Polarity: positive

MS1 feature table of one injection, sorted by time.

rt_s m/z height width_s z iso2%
1046 498.495 5.5e1 8 - -
1047 648.620 1.3e2 3 - -
1047 585.483 1.2e2 7 - -
1047 650.645 1.2e2 12 - -
1047 568.461 1.1e2 2 - -
1047 688.528 1.1e2 7 - -
1047 639.522 1.1e2 10 - -
1047 716.559 8.0e1 5 - -
1047 666.674 7.4e1 5 1 -
1047 704.540 6.7e1 7 - -
1047 420.325 6.6e1 3 - -
1047 758.584 6.1e1 5 - -
1047 727.618 5.9e1 4 - -
1047 718.551 5.2e1 6 - -
1047 789.612 4.6e1 7 - -
1047 536.161 4.3e1 5 - -
1047 860.660 1.4e2 6 - -
1047 494.438 1.3e2 6 - -
1047 865.619 9.7e1 5 1 -
1047 689.547 9.7e1 6 - -
1047 553.525 9.6e1 5 - -
1047 471.367 9.4e1 6 - -
1047 626.528 9.1e1 5 - -
1047 772.226 6.8e1 8 - -
1047 737.569 6.0e1 3 - -
1047 822.578 4.9e1 3 - -
1047 832.642 4.3e1 7 - -
1048 492.428 1.3e2 7 - -
1048 663.465 1.2e2 4 - -
1048 643.550 1.1e2 4 - -
1048 669.571 1.1e2 12 - -
1048 671.573 9.4e1 7 - -
1048 582.481 9.0e1 5 - -
1048 624.518 7.9e1 4 - -
1048 446.336 7.7e1 7 - -
1048 830.643 6.2e1 6 - -
1048 368.295 4.4e1 7 - -
1048 417.308 1.1e2 15 1 -
1048 599.504 1.1e2 5 - -
1048 676.644 1.1e2 4 - -
1048 478.419 1.0e2 14 - -
1048 654.565 9.6e1 4 - -
1048 511.477 7.3e1 6 - -
1048 539.527 7.1e1 6 - -
1048 722.550 7.0e1 3 - -
1048 610.175 5.5e1 6 - -
1049 760.212 1.3e2 14 - -
1049 569.461 1.2e2 6 - -
1049 598.503 1.2e2 5 - -
1049 583.480 1.2e2 3 - -
1049 660.622 1.2e2 15 - -
1049 777.557 1.1e2 4 - -
1049 821.585 1.0e2 5 - -
1049 763.531 9.8e1 4 - -
1049 786.626 8.5e1 7 - -
1049 637.628 7.2e1 12 - -
1049 747.563 7.2e1 6 - -
1049 597.601 5.5e1 5 - -
1049 738.622 5.5e1 4 - -
1049 762.211 4.5e1 9 - -
1049 534.483 1.3e2 7 - -
1049 627.510 1.3e2 5 - -
1049 558.472 1.1e2 11 - -
1049 746.573 9.3e1 7 - -
1049 488.391 8.8e1 9 - -
1049 402.289 5.4e1 11 - -
1049 774.232 5.4e1 11 - -
1049 427.385 5.3e1 9 - -
1049 523.392 5.3e1 3 - -
1049 354.282 5.1e1 6 - -
1049 322.293 4.7e1 10 - -
1049 352.294 4.5e1 5 - -
1050 612.518 1.4e2 10 - -
1050 397.340 8.5e1 3 - -
1050 694.499 7.5e1 3 - -
1050 587.484 1.3e2 3 - -
1050 499.392 1.2e2 14 - -
1050 613.501 1.2e2 11 - -
1050 540.527 1.2e2 7 - -
1050 530.437 1.1e2 3 - -
1050 701.577 1.1e2 5 - -
1050 490.415 1.1e2 8 - -
1050 395.328 1.1e2 41 - -
1050 464.400 1.1e2 5 - -
1050 733.542 1.0e2 8 - -
1050 553.433 8.0e1 4 - -
1050 793.552 6.8e1 4 - -
1050 436.371 6.5e1 7 - -
1050 702.680 6.1e1 10 - -
1050 788.607 5.8e1 9 - -
1050 659.630 5.2e1 6 - -
1050 416.304 3.9e1 3 - -
1051 481.423 1.4e2 7 - -
1051 545.453 1.3e2 9 - -
1051 335.272 1.2e2 9 - -
1051 610.617 1.2e2 9 - -
1051 742.602 1.1e2 7 - -
1051 544.448 1.1e2 6 - -
1051 643.542 1.0e2 9 - -
1051 502.405 9.2e1 5 - -
